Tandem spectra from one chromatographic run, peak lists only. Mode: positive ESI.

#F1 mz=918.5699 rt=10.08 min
peak_mz | Intensity [%]
184.0737 | 100
86.0971 | 21
125.0002 | 12
918.5584 | 5
185.0775 | 5
104.1076 | 2
71.0738 | 2

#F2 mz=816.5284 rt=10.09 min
peak_mz | Intensity [%]
184.0736 | 100
86.0970 | 28
816.5287 | 21
91.9314 | 18
125.0003 | 12
185.0774 | 7
60.0817 | 4
59.0613 | 3
356.7420 | 2
548.7909 | 2

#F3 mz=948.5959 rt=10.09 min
peak_mz | Intensity [%]
184.0736 | 100
890.5431 | 21
86.0971 | 15
124.9999 | 9
91.9332 | 6
891.5426 | 5
91.9270 | 2

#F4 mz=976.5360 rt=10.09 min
peak_mz | Intensity [%]
184.0737 | 100
86.0971 | 27
976.5451 | 18
125.0001 | 12
91.9328 | 12
198.0896 | 5
71.0737 | 3
940.5560 | 3
185.0765 | 2
104.1075 | 2

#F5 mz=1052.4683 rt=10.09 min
peak_mz | Intensity [%]
184.0737 | 100
86.0972 | 25
1052.4700 | 20
125.0003 | 13
185.0774 | 7

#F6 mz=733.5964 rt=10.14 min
peak_mz | Intensity [%]
184.0738 | 100
86.0971 | 17
91.9296 | 16
675.5407 | 11
125.0003 | 7
59.0613 | 3

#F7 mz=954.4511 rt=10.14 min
peak_mz | Intensity [%]
184.0739 | 100
86.0972 | 24
954.4503 | 16
125.0000 | 13
91.9340 | 9
91.9278 | 7
185.0769 | 3
425.8340 | 2
98.9846 | 2
434.0491 | 2

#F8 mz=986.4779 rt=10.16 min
peak_mz | Intensity [%]
184.0737 | 100
86.0972 | 22
125.0002 | 14
986.4822 | 11
185.0774 | 6
950.5040 | 3
98.9847 | 2
91.9279 | 2

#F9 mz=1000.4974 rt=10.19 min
peak_mz | Intensity [%]
184.0737 | 100
86.0971 | 23
1000.4965 | 17
125.0003 | 15
185.0772 | 8
91.9290 | 3
198.0897 | 3

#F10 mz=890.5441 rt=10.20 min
peak_mz | Intensity [%]
184.0738 | 100
86.0972 | 19
890.5460 | 11
125.0002 | 11
185.0774 | 4

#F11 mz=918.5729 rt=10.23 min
peak_mz | Intensity [%]
184.0738 | 100
86.0972 | 19
125.0003 | 12
185.0775 | 5

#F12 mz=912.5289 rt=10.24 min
peak_mz | Intensity [%]
184.0739 | 100
86.0973 | 27
912.5286 | 18
125.0004 | 15
91.9317 | 13
657.5035 | 9
185.0778 | 3
146.9819 | 3
853.4628 | 2
524.2145 | 2

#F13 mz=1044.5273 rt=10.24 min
peak_mz | Intensity [%]
184.0738 | 100
86.0972 | 29
1044.5254 | 23
125.0002 | 16
198.0894 | 9
986.4788 | 4
104.1078 | 3
91.9330 | 3
185.0769 | 3
875.2248 | 2

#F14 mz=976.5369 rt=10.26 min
peak_mz | Intensity [%]
184.0738 | 100
86.0972 | 28
976.5427 | 26
125.0002 | 14
940.5505 | 5
198.0894 | 3
185.0780 | 2

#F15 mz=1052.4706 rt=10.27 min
peak_mz | Intensity [%]
184.0737 | 100
86.0972 | 27
1052.4626 | 25
125.0002 | 12
91.9325 | 7
185.0780 | 3
104.1080 | 3
98.9846 | 2

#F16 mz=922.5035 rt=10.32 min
peak_mz | Intensity [%]
184.0737 | 100
86.0972 | 22
125.0002 | 12
185.0772 | 6
922.5032 | 5

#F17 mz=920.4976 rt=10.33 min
peak_mz | Intensity [%]
184.0738 | 100
86.0972 | 20
125.0002 | 11
185.0771 | 6
91.9322 | 5
920.4838 | 5

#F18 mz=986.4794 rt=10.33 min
peak_mz | Intensity [%]
184.0738 | 100
86.0972 | 25
125.0001 | 14
986.4839 | 12
185.0772 | 4
91.9284 | 3
950.5028 | 3

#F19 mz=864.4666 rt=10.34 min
peak_mz | Intensity [%]
184.0737 | 100
86.0972 | 28
91.9312 | 12
125.0003 | 11
864.4617 | 9
185.0780 | 6
60.0816 | 3

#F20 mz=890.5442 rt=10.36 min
peak_mz | Intensity [%]
184.0736 | 100
86.0972 | 18
890.5447 | 12
125.0002 | 10
185.0772 | 4

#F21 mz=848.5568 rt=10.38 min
peak_mz | Intensity [%]
184.0738 | 100
86.0972 | 18
125.0003 | 11
848.5580 | 9
60.0817 | 4
185.0772 | 4

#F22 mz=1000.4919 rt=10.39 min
peak_mz | Intensity [%]
184.0738 | 100
86.0972 | 20
1000.4976 | 17
125.0002 | 15
185.0777 | 6
104.1078 | 3
91.9292 | 2

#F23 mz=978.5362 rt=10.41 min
peak_mz | Intensity [%]
184.0737 | 100
86.0972 | 28
125.0001 | 16
978.5408 | 16
185.0770 | 6
91.9277 | 5
920.5039 | 5
91.9342 | 4
198.0887 | 4
104.1077 | 2

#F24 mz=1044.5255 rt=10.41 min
peak_mz | Intensity [%]
184.0738 | 100
86.0972 | 35
1044.5275 | 29
125.0002 | 16
198.0884 | 11
91.9319 | 9
185.0774 | 9
139.0159 | 4
987.4742 | 2
104.1080 | 2

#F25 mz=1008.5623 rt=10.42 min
peak_mz | Intensity [%]
184.0738 | 100
86.0973 | 23
125.0005 | 13
1008.5656 | 3
972.5801 | 3
185.0772 | 3
104.1075 | 2
198.0891 | 2
91.9306 | 2

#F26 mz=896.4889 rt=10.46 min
peak_mz | Intensity [%]
184.0737 | 100
86.0972 | 19
125.0003 | 11
896.4925 | 9
91.9307 | 8
185.0772 | 5
104.1078 | 2

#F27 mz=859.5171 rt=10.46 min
peak_mz | Intensity [%]
184.0738 | 100
86.0971 | 22
723.5381 | 16
540.4751 | 15
262.2536 | 12
125.0001 | 10
91.9299 | 7
146.9824 | 6
469.3330 | 6
413.2691 | 6

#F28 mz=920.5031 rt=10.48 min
peak_mz | Intensity [%]
184.0737 | 100
86.0972 | 19
125.0003 | 11
920.5037 | 10
185.0774 | 6
104.1075 | 2

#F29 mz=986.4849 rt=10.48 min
peak_mz | Intensity [%]
184.0737 | 100
86.0972 | 26
986.4844 | 17
125.0003 | 14
185.0774 | 7
91.9284 | 4

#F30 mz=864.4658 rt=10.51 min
peak_mz | Intensity [%]
184.0737 | 100
86.0971 | 26
125.0005 | 11
864.4659 | 8
185.0777 | 7
91.9282 | 3
60.0816 | 2
91.9333 | 2

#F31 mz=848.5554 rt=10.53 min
peak_mz | Intensity [%]
184.0737 | 100
86.0972 | 24
125.0002 | 11
848.5549 | 7
185.0772 | 4
91.9335 | 4
146.9820 | 3
104.1077 | 3

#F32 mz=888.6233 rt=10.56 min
peak_mz | Intensity [%]
184.0737 | 100
86.0971 | 17
830.5722 | 14
125.0002 | 10
831.5696 | 4
185.0774 | 4

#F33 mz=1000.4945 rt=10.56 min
peak_mz | Intensity [%]
184.0737 | 100
86.0971 | 25
1000.4932 | 13
125.0002 | 13
104.1074 | 3
98.9849 | 2

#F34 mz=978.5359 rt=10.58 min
peak_mz | Intensity [%]
184.0737 | 100
86.0972 | 28
978.5422 | 12
125.0001 | 11
198.0892 | 7
185.0770 | 5
942.5555 | 2
91.9302 | 2
104.1075 | 2
941.5737 | 2

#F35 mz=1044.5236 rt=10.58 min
peak_mz | Intensity [%]
184.0737 | 100
86.0972 | 37
1044.5247 | 34
125.0001 | 13
91.9297 | 13
198.0896 | 9
185.0774 | 3
986.4875 | 2
139.0160 | 2

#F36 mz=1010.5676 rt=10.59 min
peak_mz | Intensity [%]
184.0738 | 100
86.0971 | 23
125.0001 | 16
1010.5746 | 8
185.0770 | 5
104.1076 | 5
198.0892 | 2

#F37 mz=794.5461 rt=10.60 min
peak_mz | Intensity [%]
184.0737 | 100
86.0972 | 24
794.5460 | 23
125.0002 | 12
91.9282 | 4
60.0816 | 3
91.9343 | 3

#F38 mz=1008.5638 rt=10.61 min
peak_mz | Intensity [%]
184.0738 | 100
86.0972 | 26
125.0002 | 13
1008.5652 | 10
972.5783 | 6
91.9330 | 3
198.0895 | 3
71.0738 | 3
185.0771 | 2

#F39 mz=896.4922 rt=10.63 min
peak_mz | Intensity [%]
184.0738 | 100
86.0972 | 20
125.0002 | 11
896.4932 | 10
185.0770 | 6

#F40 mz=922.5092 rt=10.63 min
peak_mz | Intensity [%]
184.0737 | 100
86.0972 | 20
125.0004 | 11
922.5067 | 10
185.0779 | 5
91.9310 | 3
104.1075 | 3

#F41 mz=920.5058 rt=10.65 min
peak_mz | Intensity [%]
184.0737 | 100
86.0972 | 23
125.0002 | 12
920.5039 | 9
91.9303 | 4
185.0778 | 4
884.5287 | 3

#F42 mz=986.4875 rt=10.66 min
peak_mz | Intensity [%]
184.0737 | 100
86.0972 | 23
125.0002 | 13
986.4901 | 12
91.9300 | 6
185.0771 | 5

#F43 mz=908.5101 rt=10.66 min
peak_mz | Intensity [%]
184.0737 | 100
86.0972 | 25
908.5138 | 12
91.9302 | 10
125.0000 | 9
185.0775 | 2

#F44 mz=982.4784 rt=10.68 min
peak_mz | Intensity [%]
184.0737 | 100
86.0971 | 27
982.4884 | 23
125.0004 | 13
91.9301 | 9
185.0770 | 5
104.1077 | 4
71.0737 | 2

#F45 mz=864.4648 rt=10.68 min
peak_mz | Intensity [%]
184.0738 | 100
86.0971 | 26
91.9317 | 14
125.0003 | 11
864.4611 | 10
185.0773 | 7
60.0816 | 3
104.1073 | 3
242.1911 | 2

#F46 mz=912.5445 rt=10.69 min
peak_mz | Intensity [%]
184.0737 | 100
86.0972 | 25
912.5444 | 12
125.0001 | 11
91.9330 | 10
185.0767 | 9
91.9268 | 2

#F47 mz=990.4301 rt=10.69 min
peak_mz | Intensity [%]
184.0738 | 100
86.0972 | 25
125.0001 | 15
990.4363 | 12
185.0775 | 7

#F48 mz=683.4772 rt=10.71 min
peak_mz | Intensity [%]
59.0613 | 100
91.0580 | 24
429.0888 | 21
359.0289 | 20
73.0475 | 19
225.0430 | 10
167.0561 | 9
239.0952 | 8
355.0699 | 8
184.0738 | 8

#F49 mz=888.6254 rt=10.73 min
peak_mz | Intensity [%]
184.0738 | 100
86.0972 | 18
830.5723 | 14
125.0001 | 9
831.5746 | 6
91.9304 | 5
185.0775 | 3

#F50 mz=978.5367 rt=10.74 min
peak_mz | Intensity [%]
184.0737 | 100
86.0972 | 26
125.0004 | 13
978.5363 | 13
942.5552 | 6
91.9330 | 6
185.0774 | 5
198.0894 | 5
91.9267 | 2

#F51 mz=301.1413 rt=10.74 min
peak_mz | Intensity [%]
301.1419 | 100
106.0656 | 7
102.0919 | 4
91.9336 | 4
91.9278 | 3
162.1535 | 2
160.7976 | 2
139.1471 | 2
58.9408 | 1

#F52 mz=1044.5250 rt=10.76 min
peak_mz | Intensity [%]
184.0738 | 100
1044.5240 | 37
86.0971 | 26
125.0002 | 13
198.0898 | 10
91.9329 | 9
185.0775 | 6
139.0158 | 3
98.9847 | 3
104.1073 | 2

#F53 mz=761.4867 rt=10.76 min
peak_mz | Intensity [%]
184.0738 | 100
761.4818 | 36
689.5319 | 32
59.0613 | 23
185.0773 | 18
125.0002 | 17
91.9336 | 11
91.9280 | 9
690.5367 | 8
299.0615 | 8

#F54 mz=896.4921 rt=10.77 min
peak_mz | Intensity [%]
184.0738 | 100
86.0972 | 20
125.0002 | 12
896.4958 | 10
185.0774 | 6

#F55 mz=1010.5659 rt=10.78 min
peak_mz | Intensity [%]
184.0737 | 100
86.0972 | 23
125.0001 | 13
1010.5798 | 8
185.0769 | 5
974.5793 | 4

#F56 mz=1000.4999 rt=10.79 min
peak_mz | Intensity [%]
184.0738 | 100
86.0972 | 23
1000.5048 | 14
125.0001 | 11
91.9295 | 7
185.0767 | 6
104.1074 | 3

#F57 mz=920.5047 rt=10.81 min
peak_mz | Intensity [%]
184.0738 | 100
86.0972 | 21
125.0002 | 13
920.4982 | 7
185.0769 | 5
91.9325 | 3
884.5300 | 3

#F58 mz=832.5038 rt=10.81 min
peak_mz | Intensity [%]
184.0738 | 100
86.0972 | 19
185.0776 | 11
125.0002 | 11
60.0817 | 3
186.0778 | 3
87.1005 | 2

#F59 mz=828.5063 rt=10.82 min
peak_mz | Intensity [%]
184.0737 | 100
86.0971 | 17
125.0002 | 10
756.5560 | 8
185.0772 | 5
60.0817 | 3
828.5060 | 3
792.5293 | 3
757.5558 | 3

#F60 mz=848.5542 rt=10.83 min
peak_mz | Intensity [%]
184.0737 | 100
86.0971 | 22
125.0002 | 11
91.9294 | 7
848.5527 | 5
60.0816 | 4

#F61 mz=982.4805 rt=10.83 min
peak_mz | Intensity [%]
184.0737 | 100
86.0972 | 25
982.4850 | 21
125.0004 | 14
91.9325 | 9
185.0769 | 5
198.0887 | 4
71.0737 | 2
104.1078 | 2

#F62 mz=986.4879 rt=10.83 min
peak_mz | Intensity [%]
184.0738 | 100
86.0971 | 27
986.4824 | 17
125.0002 | 16
91.9298 | 10
185.0775 | 5
104.1079 | 2
98.9848 | 2

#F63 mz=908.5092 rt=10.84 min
peak_mz | Intensity [%]
184.0738 | 100
86.0973 | 26
908.5204 | 12
125.0004 | 10
91.9305 | 6
185.0762 | 3
313.9096 | 2

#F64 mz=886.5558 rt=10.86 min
peak_mz | Intensity [%]
184.0737 | 100
86.0973 | 16
91.9301 | 11
125.0001 | 10
886.5440 | 6
756.5506 | 3
828.5089 | 3
185.0777 | 3
792.5208 | 2
264.2689 | 2

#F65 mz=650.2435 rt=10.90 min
peak_mz | Intensity [%]
285.0103 | 100
283.0308 | 57
211.0609 | 55
301.0416 | 40
215.0890 | 36
169.0349 | 31
93.0373 | 26
345.0457 | 25
59.0614 | 23
167.0559 | 21

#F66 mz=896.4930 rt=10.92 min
peak_mz | Intensity [%]
184.0737 | 100
86.0972 | 20
896.4933 | 11
125.0002 | 11
185.0772 | 6

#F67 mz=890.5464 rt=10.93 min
peak_mz | Intensity [%]
184.0738 | 100
86.0970 | 19
91.9319 | 17
125.0002 | 9
185.0768 | 7
666.8055 | 2
543.9685 | 2

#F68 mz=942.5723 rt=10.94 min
peak_mz | Intensity [%]
184.0738 | 100
86.0971 | 23
91.9285 | 12
125.0004 | 11
91.9347 | 5
185.0771 | 3
942.5611 | 3
104.1077 | 3

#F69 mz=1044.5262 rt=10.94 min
peak_mz | Intensity [%]
184.0738 | 100
86.0972 | 42
1044.5238 | 36
124.9999 | 18
198.0897 | 13
139.0155 | 4
400.0600 | 4
98.9851 | 4
91.9290 | 3
185.0769 | 3

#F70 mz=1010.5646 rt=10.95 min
peak_mz | Intensity [%]
184.0737 | 100
86.0971 | 24
125.0002 | 12
1010.5692 | 10
185.0771 | 4
98.9847 | 4
198.0900 | 4
91.9334 | 3
974.5688 | 3

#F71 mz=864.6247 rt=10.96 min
peak_mz | Intensity [%]
184.0738 | 100
86.0972 | 17
806.5687 | 12
125.0003 | 9
807.5700 | 5
185.0773 | 4
91.9287 | 4
60.0815 | 4

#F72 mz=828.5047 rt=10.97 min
peak_mz | Intensity [%]
184.0738 | 100
86.0972 | 20
125.0003 | 11
756.5552 | 7
185.0775 | 4
60.0817 | 3
792.5343 | 2
146.9826 | 2

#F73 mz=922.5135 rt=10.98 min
peak_mz | Intensity [%]
184.0737 | 100
86.0972 | 19
125.0001 | 12
922.5056 | 9
185.0770 | 7
91.9305 | 3

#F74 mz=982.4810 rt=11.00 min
peak_mz | Intensity [%]
184.0738 | 100
86.0971 | 30
982.4850 | 22
125.0002 | 13
91.9331 | 6
185.0774 | 6
198.0899 | 5

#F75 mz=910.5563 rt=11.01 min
peak_mz | Intensity [%]
184.0738 | 100
86.0972 | 21
125.0003 | 13
91.9329 | 9
185.0775 | 3
198.0898 | 3
91.9269 | 3
95.0858 | 2

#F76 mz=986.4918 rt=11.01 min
peak_mz | Intensity [%]
184.0737 | 100
86.0972 | 26
986.4890 | 17
125.0002 | 17
185.0773 | 6
91.9330 | 3

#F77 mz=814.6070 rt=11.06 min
peak_mz | Intensity [%]
184.0738 | 100
86.0972 | 18
756.5562 | 12
125.0003 | 8
757.5601 | 4
60.0817 | 4
91.9291 | 3
185.0770 | 3
59.0612 | 2

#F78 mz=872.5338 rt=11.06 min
peak_mz | Intensity [%]
184.0737 | 100
86.0971 | 22
872.5344 | 11
125.0001 | 10

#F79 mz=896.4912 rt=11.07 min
peak_mz | Intensity [%]
184.0737 | 100
86.0972 | 20
125.0002 | 12
896.4941 | 11
185.0772 | 6

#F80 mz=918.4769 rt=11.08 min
peak_mz | Intensity [%]
184.0737 | 100
86.0971 | 32
146.9821 | 15
125.0002 | 14
625.4801 | 8
91.9320 | 6
626.4835 | 5
71.0739 | 4
859.3991 | 3
185.0770 | 3

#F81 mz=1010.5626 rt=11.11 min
peak_mz | Intensity [%]
184.0738 | 100
86.0972 | 24
125.0003 | 13
1010.5742 | 8
185.0774 | 7
91.9294 | 5
974.5768 | 3
98.9849 | 3
198.0896 | 3

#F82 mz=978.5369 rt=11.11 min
peak_mz | Intensity [%]
184.0737 | 100
86.0972 | 29
125.0002 | 17
978.5342 | 15
185.0773 | 7
198.0902 | 3
942.5533 | 2
920.5650 | 2

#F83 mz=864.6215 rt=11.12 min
peak_mz | Intensity [%]
184.0737 | 100
86.0972 | 18
806.5707 | 17
125.0002 | 9
807.5740 | 5
60.0817 | 3
185.0776 | 3

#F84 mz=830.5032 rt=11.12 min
peak_mz | Intensity [%]
184.0737 | 100
86.0972 | 23
125.0001 | 10
146.9822 | 7
185.0775 | 6
756.5548 | 4
60.0817 | 4
757.5574 | 3
646.4917 | 2

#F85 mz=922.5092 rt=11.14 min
peak_mz | Intensity [%]
184.0738 | 100
86.0971 | 21
125.0003 | 14
922.5007 | 6
185.0773 | 5

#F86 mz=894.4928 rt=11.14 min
peak_mz | Intensity [%]
184.0737 | 100
86.0972 | 18
894.4960 | 12
125.0002 | 10
185.0778 | 3

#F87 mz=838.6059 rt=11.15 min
peak_mz | Intensity [%]
184.0737 | 100
86.0972 | 16
780.5547 | 14
125.0003 | 8
781.5574 | 6
60.0816 | 3
185.0767 | 3
88.1127 | 3

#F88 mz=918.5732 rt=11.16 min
peak_mz | Intensity [%]
184.0737 | 100
86.0972 | 26
125.0003 | 13
918.5805 | 7
91.9299 | 7
146.9822 | 7
625.4761 | 6
185.0776 | 3
71.0738 | 3

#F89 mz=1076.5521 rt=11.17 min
peak_mz | Intensity [%]
184.0738 | 100
86.0973 | 24
1076.5543 | 23
125.0002 | 14
91.9280 | 7
185.0779 | 6
91.9342 | 5
98.9848 | 2

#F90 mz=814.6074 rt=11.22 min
peak_mz | Intensity [%]
184.0738 | 100
86.0972 | 18
756.5568 | 13
125.0003 | 9
757.5533 | 4
185.0775 | 4
91.9283 | 3
60.0816 | 3
132.1388 | 3

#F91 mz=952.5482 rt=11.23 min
peak_mz | Intensity [%]
184.0737 | 100
86.0971 | 23
894.5013 | 16
125.0000 | 13
185.0772 | 4
745.1777 | 2
678.5642 | 2
280.0395 | 2

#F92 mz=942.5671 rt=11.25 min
peak_mz | Intensity [%]
184.0737 | 100
86.0971 | 28
91.9298 | 15
125.0006 | 11
942.5544 | 10
146.9824 | 4
185.0780 | 4
884.4724 | 3
91.9350 | 3
687.5181 | 3

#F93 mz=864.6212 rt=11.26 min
peak_mz | Intensity [%]
184.0738 | 100
86.0972 | 18
806.5718 | 15
125.0003 | 10
807.5745 | 5
185.0774 | 3
60.0818 | 3

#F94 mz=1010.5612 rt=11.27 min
peak_mz | Intensity [%]
184.0738 | 100
86.0971 | 20
125.0001 | 12
1010.5671 | 7
91.9291 | 5
185.0775 | 5
974.5660 | 3
104.1078 | 3

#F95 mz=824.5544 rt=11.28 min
peak_mz | Intensity [%]
184.0738 | 100
86.0974 | 18
125.0004 | 12
91.9337 | 10
824.5563 | 8
91.9271 | 6
60.0817 | 3
59.0612 | 2
360.7348 | 2

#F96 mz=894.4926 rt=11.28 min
peak_mz | Intensity [%]
184.0738 | 100
86.0972 | 20
894.4946 | 12
125.0003 | 10
185.0764 | 3

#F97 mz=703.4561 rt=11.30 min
peak_mz | Intensity [%]
184.0737 | 100
703.4557 | 25
86.0972 | 17
185.0777 | 11
125.0001 | 11
59.0613 | 2

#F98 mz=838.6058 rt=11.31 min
peak_mz | Intensity [%]
184.0738 | 100
86.0972 | 17
780.5555 | 14
125.0003 | 9
781.5597 | 5
185.0774 | 3
60.0817 | 3

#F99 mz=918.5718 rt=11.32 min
peak_mz | Intensity [%]
184.0739 | 100
86.0972 | 22
125.0003 | 11
91.9310 | 4
185.0777 | 4
71.0737 | 2

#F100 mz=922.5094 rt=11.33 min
peak_mz | Intensity [%]
184.0738 | 100
86.0972 | 20
125.0003 | 12
185.0767 | 7
91.9323 | 5

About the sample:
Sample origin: Homo sapiens
Instrument: Q-Exactive
Study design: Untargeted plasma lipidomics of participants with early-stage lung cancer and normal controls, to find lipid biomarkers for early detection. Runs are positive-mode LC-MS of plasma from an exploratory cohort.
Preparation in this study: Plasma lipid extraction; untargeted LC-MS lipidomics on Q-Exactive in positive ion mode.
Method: positive mode LC-MS, Q-Exactive
Material: plasma
Clinical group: normal control
Title: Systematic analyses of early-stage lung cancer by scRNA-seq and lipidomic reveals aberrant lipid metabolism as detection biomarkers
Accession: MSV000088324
